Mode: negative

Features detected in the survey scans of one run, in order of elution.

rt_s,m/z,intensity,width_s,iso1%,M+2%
908,216.852,4.4e1,7,-,-
908,814.488,2.3e1,2,-,-
909,817.412,3.2e1,6,-,-
909,695.412,1.8e1,3,-,-
909,406.271,2.9e1,4,-,-
909,197.861,1.4e1,4,-,-
910,1069.518,2.7e1,7,-,-
910,189.856,1.1e1,6,-,-
910,118.932,2.5e1,6,-,-
910,693.534,2.1e1,3,-,-
910,308.757,1.7e1,8,-,-
911,234.817,1.1e1,3,-,-
911,692.540,4.0e1,5,-,-
911,146.927,1.7e1,6,-,-
911,735.435,1.5e1,5,-,-
911,145.925,1.5e1,4,-,-
912,485.279,4.5e1,6,-,-
912,814.497,1.2e1,3,-,-
912,201.855,2.8e1,7,-,-
912,172.865,1.6e1,7,-,-
913,645.530,2.0e1,6,-,-
913,997.589,2.7e1,4,-,-
914,308.761,2.0e1,4,-,-
914,283.783,1.8e1,5,-,-
914,372.714,1.6e1,4,-,-
915,851.510,4.5e1,8,-,-
915,114.936,4.2e1,24,-,-
916,485.285,3.6e1,8,-,-
916,406.280,3.0e1,6,-,-
916,263.169,1.2e1,5,-,-
916,189.851,1.3e1,3,-,-
917,275.792,1.3e1,5,-,-
917,1068.501,1.3e1,5,-,-
917,418.784,1.2e1,6,-,-
918,950.560,4.1e1,6,-,-
918,174.867,3.0e1,10,-,-
918,476.196,1.5e1,7,-,-
918,778.493,2.8e1,5,-,-
919,176.859,1.9e1,4,-,-
919,145.924,1.3e1,4,-,-
